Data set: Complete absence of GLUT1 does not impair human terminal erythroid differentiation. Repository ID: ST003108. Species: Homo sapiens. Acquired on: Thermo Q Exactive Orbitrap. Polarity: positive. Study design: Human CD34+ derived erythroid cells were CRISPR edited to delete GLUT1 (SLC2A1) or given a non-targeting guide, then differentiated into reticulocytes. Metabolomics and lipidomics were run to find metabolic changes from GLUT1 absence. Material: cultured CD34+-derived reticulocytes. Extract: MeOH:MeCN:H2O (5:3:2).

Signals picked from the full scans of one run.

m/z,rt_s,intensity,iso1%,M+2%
70.074,24,7.9e3,-,-
89.072,25,9.3e3,-,-
596.137,25,8.9e3,-,-
128.107,25,1.1e4,-,-
123.041,25,9.9e3,-,-
213.148,25,9.2e3,-,-
450.018,25,9.0e3,-,-
167.999,25,7.8e3,-,-
182.029,25,7.3e3,-,-
269.284,26,1.1e4,-,-
164.920,26,1.0e4,-,-
71.050,26,1.0e4,-,-
611.185,26,9.5e3,-,-
187.960,26,9.3e3,-,-
130.017,26,8.5e3,-,-
480.157,26,8.3e3,-,-
131.967,26,7.6e3,-,-
165.091,26,7.3e3,-,-
313.273,26,1.1e4,-,-
239.237,26,1.1e4,-,-
66.492,26,8.8e3,-,-
102.034,27,9.4e3,-,-
131.970,27,6.6e3,-,-
630.192,28,1.1e4,-,-
173.985,28,7.5e3,-,-
149.953,28,6.3e3,-,-
704.211,28,9.3e3,-,-
103.039,28,7.3e3,-,-
142.948,29,6.8e3,-,-
123.964,29,6.5e3,-,-
97.992,29,8.7e3,-,-
295.118,30,5.4e4,-,-
297.115,30,3.6e4,-,-
88.113,30,1.3e4,-,-
113.091,30,1.0e4,-,-
97.010,30,1.0e4,-,-
324.217,30,9.8e3,-,-
556.172,30,8.9e3,-,-
117.091,30,7.5e3,-,-
102.616,31,1.0e5,-,-
293.119,31,1.3e5,-,-
77.002,31,1.8e4,-,-
629.195,31,1.2e4,-,-
71.575,31,2.5e5,-,-
303.147,31,1.6e5,16,-
256.134,31,8.5e4,-,-
287.175,31,6.1e4,-,-
205.223,31,4.7e4,-,-
371.135,31,3.7e4,-,-
302.140,31,3.7e4,-,-
292.111,31,3.2e4,-,-
273.301,31,2.4e4,-,-
300.275,31,2.4e4,-,-
169.170,31,2.3e4,-,-
331.093,31,2.3e4,-,-
361.106,31,2.2e4,-,-
684.202,31,2.1e4,-,-
320.302,31,1.8e4,-,-
115.039,31,1.2e4,-,-
113.941,31,1.2e4,-,-
102.617,32,2.4e5,-,-
186.196,32,1.8e5,-,-
246.090,32,5.6e4,-,-
141.139,32,2.9e5,-,-
307.653,32,2.1e5,26,-
246.237,32,9.8e4,-,-
130.136,32,8.3e4,-,-
291.640,32,5.0e4,-,-
88.510,32,4.8e4,-,-
308.133,32,4.0e4,-,-
128.571,32,2.8e4,-,-
188.212,32,1.6e4,-,-
90.508,33,2.6e5,-,-
94.546,33,2.4e5,-,-
70.066,33,2.2e5,-,-
65.074,33,2.1e5,-,-
78.082,33,1.5e5,-,-
75.092,33,1.5e5,-,-
205.438,33,1.1e5,37,-
80.089,33,9.3e4,-,-
261.169,33,6.8e4,-,-
503.318,33,5.7e4,-,-
90.009,33,5.5e4,-,-
98.595,33,4.0e4,-,-
155.154,33,3.8e4,-,-
114.607,33,3.7e4,-,-
147.171,33,3.5e4,-,-
129.576,33,3.5e4,-,-
162.441,33,7.0e4,-,-
258.145,33,3.7e4,-,-
100.592,33,2.9e4,-,-
176.092,33,2.0e5,-,-
141.006,33,1.6e5,-,-
385.178,33,1.2e5,-,-
91.015,33,9.8e4,-,-
91.505,33,9.8e4,-,-
246.119,33,6.9e4,-,-
159.014,33,6.2e4,-,-
244.947,33,5.9e4,-,-
231.971,33,5.4e4,-,-
193.108,33,5.3e4,-,-
80.035,33,5.0e4,-,-
116.962,33,4.6e4,-,-
65.012,33,4.6e4,-,-
136.024,33,4.5e4,-,-
216.220,33,4.5e4,-,-
230.048,33,4.4e4,-,-
77.074,33,4.2e4,-,-
99.602,33,4.1e4,-,-
119.988,33,3.6e4,-,-
144.102,33,3.3e4,-,-
216.138,33,2.7e4,-,-
298.187,34,3.2e5,-,-
123.079,34,3.1e5,-,-
68.983,34,2.6e5,-,-
218.984,34,2.4e5,-,-
214.140,34,2.4e5,-,-
86.993,34,2.3e5,-,-
343.144,34,2.1e5,38,-
101.026,34,2.1e5,-,-
94.547,34,2.0e5,-,-
182.962,34,1.9e5,22,30
124.025,34,1.9e5,-,-
124.041,34,1.8e5,-,-
243.650,34,1.8e5,20,-
265.015,34,1.7e5,-,-
86.097,34,1.6e5,-,-
89.108,34,1.6e5,-,-
115.964,34,1.6e5,-,-
75.033,34,1.4e5,-,-
127.123,34,1.4e5,-,-
142.035,34,1.4e5,-,-
94.592,34,1.4e5,-,-
305.148,34,1.4e5,-,-
81.521,34,1.3e5,-,-
117.991,34,1.3e5,-,-
98.097,34,1.2e5,-,-
267.441,34,1.2e5,-,-
268.948,34,1.1e5,-,-
143.959,34,1.1e5,-,-
127.096,34,1.1e5,-,-
91.006,34,1.0e5,-,-
234.181,34,1.0e5,-,-
255.939,34,9.5e4,-,-
118.035,34,9.3e4,-,-
150.099,34,9.2e4,-,-
144.957,34,8.9e4,-,-
198.196,34,8.9e4,-,-
105.004,34,8.4e4,-,-
143.004,34,7.9e4,-,-
165.051,34,7.7e4,-,-
115.123,34,7.5e4,-,-
66.020,34,7.5e4,-,-
179.990,34,6.8e4,-,-
400.658,34,6.7e4,-,-
248.106,34,6.4e4,-,-
103.123,34,6.0e4,-,-
266.016,34,5.7e4,-,-
183.149,34,5.1e4,-,-
141.051,34,5.1e4,-,-
263.649,34,5.0e4,-,-
307.143,34,5.0e4,-,-
221.124,34,4.8e4,-,-
95.546,34,4.7e4,-,-
232.923,34,4.7e4,-,-
132.578,34,4.6e4,-,-
80.540,34,4.6e4,-,-
88.991,34,4.5e4,-,-
187.623,34,4.2e4,-,-
227.223,34,4.1e4,-,-
300.645,34,4.0e4,-,-
218.186,34,3.5e4,-,-
185.983,34,3.4e4,-,-
308.091,34,3.2e4,-,-
235.952,34,2.6e4,-,-
113.109,34,2.5e4,-,-
243.218,34,2.2e4,-,-
139.098,34,2.6e5,-,-
250.950,34,1.1e5,-,-
102.055,34,9.5e4,-,-
268.960,34,7.9e4,-,-
339.185,34,4.6e4,-,-
168.147,34,2.2e5,-,-
124.096,34,1.5e5,-,-
115.087,34,1.5e5,-,-
140.068,34,1.4e5,-,-
117.103,34,1.1e5,-,-
213.207,34,8.5e4,-,-
67.055,34,4.6e4,-,-
424.893,35,2.6e5,-,-
408.919,35,2.5e5,-,-
304.892,35,2.4e5,-,-
340.932,35,2.3e5,-,-
356.905,35,1.8e5,-,-
440.867,35,1.7e5,-,-
476.906,35,1.2e5,-,-
372.880,35,1.0e5,-,-
155.079,35,9.6e4,-,-
576.841,35,8.4e4,-,-
135.003,35,7.6e4,-,-
231.218,35,5.7e4,-,-
327.051,35,2.5e5,-,-
193.035,35,1.6e5,-,-
320.866,35,1.2e5,-,-
336.015,35,1.2e5,-,-
938.772,35,2.8e5,-,-
702.862,35,2.8e5,-,-
770.850,35,2.2e5,-,-
970.719,35,1.7e5,-,-
776.792,35,1.2e5,-,-
351.989,35,1.1e5,-,-
708.804,35,9.0e4,-,-
213.090,35,6.0e4,-,-
292.845,36,3.1e5,-,-
548.820,36,2.9e5,-,-
496.807,36,2.9e5,-,-
850.720,36,2.8e5,-,-
714.745,36,2.7e5,-,-
646.757,36,2.5e5,-,-
428.819,36,2.4e5,-,-
668.822,36,2.1e5,-,-
510.783,36,2.1e5,-,-
700.770,36,2.0e5,-,-
768.757,36,1.9e5,-,-
564.795,36,1.9e5,-,-
578.771,36,1.8e5,-,-
836.743,36,1.6e5,-,-
632.782,36,1.6e5,-,-
205.155,36,1.5e5,-,-
792.766,36,1.2e5,-,-
262.895,36,9.6e4,-,-
231.988,36,8.6e4,-,-
623.006,36,2.9e5,-,-
790.929,36,2.9e5,-,-
279.129,36,2.2e5,-,-
738.915,36,2.2e5,-,-
494.974,36,2.4e5,-,-
208.972,36,1.1e5,-,-
429.239,36,8.2e4,-,-
677.038,37,3.1e5,-,-
619.079,37,3.1e5,-,-
241.008,37,3.0e5,-,-
797.221,37,2.6e5,-,-
188.115,37,2.5e5,-,-
659.064,37,2.0e5,-,-
483.068,37,2.0e5,-,-
303.037,37,1.8e5,-,-
661.063,37,1.7e5,-,-
199.990,37,1.7e5,-,-
195.080,37,1.4e5,-,-
180.003,37,3.1e5,-,-
99.093,37,3.1e5,-,-
553.116,37,3.1e5,-,-
176.092,37,3.0e5,-,-
579.127,37,2.3e5,-,-
691.014,37,2.1e5,-,-
157.080,37,2.1e5,-,-
175.144,37,1.5e5,-,-
511.096,37,1.5e5,-,-
509.079,37,1.3e5,-,-
376.971,37,1.0e5,-,-
195.977,37,9.3e4,-,-
360.996,37,8.8e4,-,-
198.862,37,3.2e5,-,-
264.973,37,3.0e5,-,-
304.742,37,2.9e5,-,-
448.905,37,2.9e5,-,-
251.124,37,2.6e5,-,-
548.849,37,2.5e5,-,-
215.964,37,2.5e5,-,-
446.908,37,2.5e5,-,-
379.002,37,2.3e5,-,-
142.047,37,2.3e5,-,-
186.016,37,2.3e5,-,-
506.865,37,2.2e5,-,-
476.913,37,2.2e5,-,-
418.954,37,2.2e5,-,-
458.942,37,2.1e5,-,-
532.874,37,2.1e5,-,-
369.249,37,2.1e5,-,-
246.784,37,2.1e5,-,-
606.807,37,2.0e5,-,-
74.024,37,2.0e5,-,-
231.938,37,1.9e5,-,-
492.887,37,1.9e5,-,-
541.027,37,1.9e5,-,-
468.078,37,1.9e5,-,-
338.905,37,1.8e5,-,-
105.104,37,1.8e5,-,-
622.781,37,1.8e5,-,-
525.053,37,1.7e5,-,-
302.745,37,1.7e5,-,-
194.033,37,1.7e5,-,-
322.931,37,1.6e5,-,-
564.822,37,1.6e5,-,-
280.947,37,1.6e5,-,-
214.006,37,1.6e5,-,-
266.970,37,1.6e5,-,-
508.862,37,1.6e5,-,-
504.867,37,1.5e5,-,-
476.045,37,1.5e5,-,-
238.045,37,1.5e5,-,-
330.753,37,1.4e5,-,-
152.038,37,1.4e5,-,-
140.903,37,1.4e5,-,-
324.928,37,1.4e5,-,-
454.063,37,1.4e5,-,-
624.778,37,1.2e5,-,-
209.956,37,1.2e5,-,-
256.821,37,1.2e5,-,-
562.825,37,1.1e5,-,-
638.754,37,9.9e4,-,-
100.917,37,9.6e4,-,-
223.972,37,9.5e4,-,-
291.041,37,9.2e4,-,-
585.008,37,9.1e4,-,-
254.823,37,8.7e4,-,-
318.969,38,3.1e5,-,-
334.943,38,2.9e5,-,-
286.771,38,2.9e5,-,-
263.008,38,2.8e5,-,-
399.090,38,2.8e5,-,-
196.865,38,2.6e5,-,-
403.028,38,2.6e5,-,-
263.073,38,2.5e5,-,-
138.906,38,2.4e5,-,-
392.157,38,2.4e5,-,-
320.966,38,2.3e5,-,-
221.042,38,2.2e5,-,-
245.954,38,2.2e5,-,-
216.833,38,2.1e5,-,-
276.119,38,2.0e5,-,-
290.765,38,2.0e5,-,-
489.114,38,2.0e5,-,-
156.877,38,1.9e5,-,-
346.727,38,1.9e5,-,-
270.797,38,1.8e5,-,-
275.067,38,1.7e5,-,-
378.925,38,1.7e5,-,-
306.740,38,1.6e5,-,-
244.787,38,1.6e5,-,-
273.923,38,1.5e5,-,-
213.084,38,1.5e5,-,-
476.961,38,1.4e5,-,-
392.902,38,1.4e5,-,-
303.912,38,1.4e5,-,-
274.792,38,1.2e5,-,-
492.935,38,1.0e5,-,-
289.897,38,1.0e5,-,-
230.943,38,9.7e4,-,-
420.659,38,9.3e4,-,-
200.859,38,8.8e4,-,-
253.085,38,2.9e5,-,-
249.155,38,2.3e5,-,-
263.146,38,1.9e5,-,-
287.938,38,1.5e5,-,-
127.050,38,1.3e5,-,-
72.057,38,1.3e5,-,-
87.056,38,1.2e5,-,-
335.094,38,2.7e5,-,-
101.097,38,1.9e5,-,-
87.045,38,1.4e5,-,-
178.071,38,1.4e5,-,-
335.064,38,9.4e4,-,-
323.011,39,2.9e5,-,-
127.039,39,2.7e5,-,-
80.050,39,2.6e5,-,-
144.066,39,2.3e5,-,-
434.976,39,2.2e5,-,-
542.067,39,1.8e5,-,-
212.852,39,1.6e5,-,-
232.959,39,1.5e5,-,-
238.862,39,1.4e5,-,-
216.881,39,1.3e5,-,-
338.985,39,1.3e5,-,-
254.836,39,1.1e5,-,-
109.029,39,1.0e5,-,-
702.071,39,1.0e5,-,-
524.057,39,9.7e4,-,-
381.046,39,9.6e4,-,-
198.876,39,9.1e4,-,-
214.969,39,8.7e4,-,-
292.102,39,4.4e4,-,-
174.896,39,2.7e5,-,-
138.055,39,2.2e5,-,-
186.076,39,1.4e5,-,-
69.071,39,1.3e5,-,-
180.087,39,1.3e5,-,-
100.076,39,9.6e4,-,-
320.109,39,8.6e4,-,-
126.055,39,7.2e4,-,-
137.081,39,2.9e5,-,-
231.097,39,2.7e5,-,-
119.071,39,2.4e5,-,-
136.062,39,2.1e5,-,-
101.060,39,1.6e5,-,-
206.102,39,1.3e5,-,-
238.038,39,1.2e5,-,-
88.022,39,1.0e5,-,-
188.128,39,9.7e4,-,-
